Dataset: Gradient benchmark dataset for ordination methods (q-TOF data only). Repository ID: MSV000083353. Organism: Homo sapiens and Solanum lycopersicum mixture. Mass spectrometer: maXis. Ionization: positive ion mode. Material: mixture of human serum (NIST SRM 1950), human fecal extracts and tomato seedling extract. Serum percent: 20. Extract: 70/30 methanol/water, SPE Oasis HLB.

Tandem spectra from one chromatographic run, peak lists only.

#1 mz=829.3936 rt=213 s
{"m_z": [250.1569, 829.3976, 310.1927, 356.1985, 251.1573, 338.1942, 146.0617, 293.1304, 723.3673, 136.0739, 282.1182, 312.2048, 311.1983, 265.1356, 168.0998, 162.0478, 364.1194, 369.1970, 311.1020, 474.2081, 556.0954, 109.0815], "rel_int": [100, 13, 11, 10, 10, 9, 8, 7, 7, 6, 6, 6, 5, 5, 4, 4, 4, 4, 4, 4, 4, 4]}

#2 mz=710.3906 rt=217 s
{"m_z": [710.3940, 585.3090, 586.3110, 708.3765, 460.2222, 708.4273, 293.1314, 622.0329, 512.2723, 583.3320, 217.0850, 276.1237, 187.1077, 461.2370, 186.1365, 195.1302, 650.1880, 216.9884, 544.1780, 587.3362, 525.2833, 287.0608], "rel_int": [100, 58, 25, 23, 15, 12, 12, 11, 10, 9, 9, 8, 8, 8, 8, 8, 8, 7, 7, 7, 7, 7]}

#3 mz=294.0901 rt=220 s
{"m_z": [149.0159, 220.0528, 222.0522, 184.0774, 185.0834, 151.0115, 157.0921, 150.0241, 115.0577, 213.0814, 168.1067, 163.1095, 128.0482, 116.0609, 123.0354, 174.1089, 213.0616, 130.0396, 170.0663, 141.0687, 248.0491, 164.0271], "rel_int": [100, 66, 19, 18, 16, 13, 11, 8, 8, 7, 6, 6, 6, 6, 6, 6, 5, 5, 5, 5, 5, 5]}

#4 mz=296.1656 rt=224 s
{"m_z": [211.1216, 271.1460, 256.1250, 239.1188, 91.0504, 240.1259, 150.0898, 126.0891, 225.1350, 242.1050, 197.1167, 213.1042, 235.1324, 198.0409, 229.1333, 274.1328, 223.1252, 228.1320, 282.1427, 249.0564, 136.9870, 210.0906], "rel_int": [100, 98, 78, 70, 69, 58, 51, 44, 44, 44, 43, 40, 40, 39, 39, 37, 37, 36, 36, 34, 33, 33]}

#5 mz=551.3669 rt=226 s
{"m_z": [426.2741, 301.1906, 427.2779, 302.1938, 300.1827, 428.2799, 299.1769, 166.0871, 126.0913], "rel_int": [100, 54, 29, 13, 10, 4, 4, 3, 2]}

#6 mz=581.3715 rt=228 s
{"m_z": [424.2574, 300.1823, 549.3463, 425.2591, 422.2424, 423.2494, 550.3441, 301.1860, 257.1613, 299.1740, 285.1569, 547.3261, 426.2674, 245.1679, 271.1399, 394.2174, 408.2289, 386.1303, 579.3359, 395.2156, 551.3502, 350.2219], "rel_int": [100, 54, 54, 28, 25, 23, 22, 15, 15, 14, 12, 7, 6, 6, 5, 5, 5, 5, 4, 4, 4, 4]}

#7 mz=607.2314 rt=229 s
{"m_z": [315.0495, 464.2168, 465.2241, 168.1007, 316.0515, 589.3038, 299.1367, 466.2279, 180.1040, 301.1534, 406.2101, 293.1868, 348.2009, 590.3118, 480.1290, 481.1317, 346.1956, 447.2080, 421.2354, 349.2042, 448.2523, 299.0548], "rel_int": [100, 30, 25, 19, 18, 13, 13, 11, 8, 8, 7, 6, 5, 4, 4, 3, 3, 3, 3, 3, 3, 3]}

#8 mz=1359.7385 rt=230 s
{"m_z": [437.3045, 455.3150, 235.1339, 438.3084, 453.3019, 419.2937, 481.2985, 391.2998, 201.1633, 203.1793, 435.2895, 187.1482, 409.3105, 499.3051, 456.3165, 439.3143, 189.1632, 465.3009, 483.3062, 471.3100, 173.1338, 454.3051], "rel_int": [100, 71, 37, 31, 29, 28, 26, 26, 24, 23, 23, 22, 19, 18, 17, 17, 13, 12, 12, 12, 12, 11]}

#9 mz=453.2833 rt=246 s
{"m_z": [453.2828, 351.2531, 173.1318, 147.1209, 343.2634, 107.0843, 416.1529, 434.1629, 125.0949, 166.0848, 393.2281, 287.2357, 294.2009, 211.1219, 397.2821, 297.1425, 201.1703, 313.0492, 377.2646, 163.1500, 271.1991, 180.1032], "rel_int": [100, 28, 13, 9, 9, 9, 9, 9, 8, 8, 8, 7, 7, 7, 7, 7, 7, 7, 7, 7, 6, 6]}

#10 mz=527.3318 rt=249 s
{"m_z": [527.3342, 473.3192, 209.1322, 159.1162, 525.2661, 271.2085, 241.0884, 229.1342, 330.2125, 175.0802, 235.1622, 472.3750, 290.0891, 145.1014, 399.1041, 300.1313, 161.1387, 465.2283, 115.9657, 243.1262, 493.2063, 232.1363], "rel_int": [100, 14, 10, 10, 9, 8, 8, 8, 8, 8, 7, 7, 7, 7, 7, 7, 7, 7, 7, 7, 7, 7]}

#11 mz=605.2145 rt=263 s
{"m_z": [480.1303, 481.1356, 315.0477, 479.1203, 316.0542, 482.1353, 406.0911, 605.2118, 289.1524, 478.1153, 420.1106, 168.1012, 603.2057, 462.1135], "rel_int": [100, 26, 15, 8, 6, 5, 4, 4, 3, 2, 2, 2, 2, 2]}

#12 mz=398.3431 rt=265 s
{"m_z": [398.3413, 98.0974], "rel_int": [100, 1]}

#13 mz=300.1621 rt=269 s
{"m_z": [169.0654, 141.0704, 197.0583, 131.0485, 173.0642, 115.0556, 142.0728, 187.0738, 215.0706, 198.0653, 138.0897, 147.0461, 170.0686, 95.0872, 216.0728, 103.0507, 226.2054, 105.0684, 115.9557, 132.9609, 137.1305, 171.0754], "rel_int": [100, 86, 27, 20, 13, 12, 12, 11, 11, 9, 8, 7, 6, 6, 5, 5, 4, 4, 4, 4, 4, 4]}

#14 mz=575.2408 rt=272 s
{"m_z": [330.0974, 450.1531, 451.1563, 331.0975, 285.0794, 283.0621, 165.0182, 304.1242, 429.2025, 449.1479, 347.9628, 452.1570, 255.2085, 572.0381, 201.0561, 312.0765, 464.2225, 421.0736, 258.1018, 185.0723, 216.1286, 455.1804], "rel_int": [100, 99, 34, 25, 22, 16, 13, 13, 11, 10, 9, 9, 9, 9, 8, 8, 7, 7, 7, 6, 6, 6]}

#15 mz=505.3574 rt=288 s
{"m_z": [256.1936, 255.1855, 381.2766, 257.1973, 505.3555, 241.1688, 380.2663, 503.3371, 382.2861, 242.1686, 217.1606, 205.1267, 378.2556, 297.1258, 379.2654, 227.1772, 133.1015, 121.1012, 257.1628, 187.1508, 206.1223, 339.2168], "rel_int": [100, 77, 27, 23, 19, 14, 11, 10, 7, 6, 5, 4, 4, 3, 3, 3, 3, 3, 3, 3, 3, 3]}

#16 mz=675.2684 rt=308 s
{"m_z": [675.2661, 660.2454, 555.1910, 661.2443, 643.2469, 644.2557, 662.2354, 645.2415, 573.1931, 661.2932, 556.1785, 646.2286, 136.0739, 657.2725, 323.1539, 498.1968, 413.2724, 557.1785, 647.2617, 299.1301, 569.1989, 647.2072], "rel_int": [100, 18, 7, 6, 6, 5, 4, 3, 3, 2, 2, 2, 2, 2, 2, 2, 2, 2, 2, 2, 2, 2]}

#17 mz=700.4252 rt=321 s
{"m_z": [308.1255, 309.1270, 562.2476, 563.2558, 223.0929, 412.2250, 137.0519, 623.2449, 521.3186, 223.1489, 237.0716, 416.2802, 279.2416, 254.0921, 415.2453, 255.1445, 285.1089, 257.0745, 393.2576, 396.1070, 307.1131, 372.1568], "rel_int": [100, 19, 7, 7, 6, 5, 5, 5, 5, 5, 5, 4, 4, 4, 4, 4, 4, 4, 4, 4, 4, 4]}

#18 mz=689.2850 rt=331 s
{"m_z": [689.2810, 658.2610, 671.2683, 659.2750, 657.2493, 673.2679, 630.2306, 660.2646, 557.1947, 672.2688, 540.0140, 498.1751, 602.0278, 497.1793, 661.2798, 629.2223, 675.9775, 294.1354, 377.1919, 556.1950, 643.2490, 631.2314], "rel_int": [100, 19, 14, 14, 10, 9, 7, 6, 5, 5, 4, 4, 4, 3, 3, 3, 3, 2, 2, 2, 2, 2]}

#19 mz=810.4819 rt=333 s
{"m_z": [354.1179, 196.0954, 810.4820, 372.1254, 355.1222, 205.1954, 201.1634, 285.2380, 354.0601, 197.0982, 203.1785, 439.3522, 261.1820, 247.1696, 440.3553, 417.2233, 373.1190, 178.0880, 122.1032, 149.1303, 374.1277, 365.2724], "rel_int": [100, 58, 45, 35, 33, 20, 10, 9, 8, 8, 8, 8, 7, 7, 7, 6, 6, 6, 6, 6, 5, 5]}

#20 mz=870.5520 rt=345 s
{"m_z": [285.2427, 426.2614, 408.2500, 286.2451, 365.2051, 427.2679, 448.2406, 405.2012, 216.0646, 254.2512, 409.2542, 155.0080, 287.2469, 445.2894, 428.2621, 437.1913, 255.2533, 446.2943], "rel_int": [100, 40, 19, 16, 8, 8, 6, 4, 4, 4, 4, 4, 3, 3, 2, 2, 2, 2]}

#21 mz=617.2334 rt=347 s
{"m_z": [617.2341, 300.9886, 282.9799, 317.1779, 264.9714, 540.0128, 201.0096, 391.2169, 335.1874, 375.0359, 557.2049, 161.0129, 393.9763, 357.0142, 558.0211, 301.9936, 317.1353, 336.1938, 455.9890, 240.9699, 478.0006, 219.0202], "rel_int": [100, 41, 30, 22, 18, 12, 11, 10, 10, 8, 7, 7, 6, 6, 6, 5, 5, 4, 4, 4, 4, 4]}

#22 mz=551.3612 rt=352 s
{"m_z": [180.1033, 136.1136, 259.1839, 181.1062, 301.1914, 426.2768, 124.0757, 427.2867, 260.1829, 305.1875, 252.1604, 300.1875, 137.1154, 299.1721, 549.3105, 302.2015, 165.1018, 184.0789, 530.2888, 548.3199], "rel_int": [100, 56, 32, 14, 12, 11, 7, 6, 6, 5, 5, 5, 4, 3, 3, 3, 2, 2, 2, 2]}

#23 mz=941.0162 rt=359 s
{"m_z": [187.1086, 188.1128, 209.0946, 129.1033, 298.1397, 316.1534, 499.2950, 242.1897, 646.3566, 200.1436, 136.0779, 189.1144, 300.1487, 688.3732, 849.3948, 720.3484, 422.1543, 86.0980, 717.3902, 193.1266, 410.2406, 181.1009], "rel_int": [100, 11, 11, 10, 8, 7, 6, 5, 4, 4, 4, 3, 3, 3, 3, 3, 3, 3, 3, 3, 3, 3]}

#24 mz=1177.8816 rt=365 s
{"m_z": [357.2805, 358.2837, 375.2912, 785.5939, 339.2703, 786.5978, 376.2945, 359.2871, 767.5852], "rel_int": [100, 25, 17, 10, 6, 5, 4, 3, 2]}

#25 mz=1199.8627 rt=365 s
{"m_z": [415.2828, 416.2860, 807.5768, 433.2931, 808.5804, 417.2885], "rel_int": [100, 26, 11, 7, 6, 4]}

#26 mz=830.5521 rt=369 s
{"m_z": [299.2598, 440.2776, 422.2694, 300.2623, 441.2770, 268.2616, 379.2242, 155.0103, 473.3139, 423.2684, 216.0688, 301.2658, 377.2635, 413.2704, 173.0187, 229.0518, 517.3710, 442.2798, 384.3375, 299.1793, 184.0706, 419.2947], "rel_int": [100, 50, 20, 14, 11, 6, 5, 5, 5, 4, 4, 4, 4, 3, 3, 3, 3, 3, 2, 2, 2, 2]}

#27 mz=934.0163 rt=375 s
{"m_z": [187.1084, 500.2189, 684.3373, 387.1326, 129.0996, 613.3021, 209.0937, 290.0797, 188.1095, 316.1525, 499.2914, 143.1190, 242.1863, 494.3191, 472.2379, 298.1408, 86.0981, 171.1142, 299.2544, 825.4637, 388.1426, 313.2235], "rel_int": [100, 21, 14, 13, 11, 11, 11, 10, 9, 9, 8, 8, 7, 7, 6, 6, 5, 5, 5, 4, 4, 4]}

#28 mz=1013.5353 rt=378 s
{"m_z": [353.1725, 354.1757, 371.1830, 355.1838], "rel_int": [100, 21, 10, 3]}

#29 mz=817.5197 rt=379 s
{"m_z": [487.3422, 488.3402, 484.2429, 299.2534, 155.0691, 489.3460, 622.0362, 331.1532, 817.5280, 487.1938, 393.2665, 353.1819, 798.4984, 419.1987, 489.2078, 711.3967, 185.0744, 485.2437, 193.0427, 580.6549, 483.3430, 349.2082], "rel_int": [100, 20, 12, 8, 6, 6, 6, 5, 5, 5, 5, 4, 4, 4, 4, 4, 4, 4, 4, 4, 4, 4]}

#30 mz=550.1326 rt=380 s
{"m_z": [435.1823, 228.9768, 190.9611, 136.9323, 436.1799, 540.0038, 453.1923, 172.9544, 210.9674, 197.9824, 154.9460, 107.0831, 246.9880, 547.3682, 215.9989, 494.0072, 279.1597, 161.9612, 393.9681, 475.9959, 478.2113, 146.1003], "rel_int": [100, 39, 36, 28, 27, 26, 26, 24, 24, 19, 16, 14, 14, 13, 12, 11, 11, 11, 11, 10, 10, 10]}
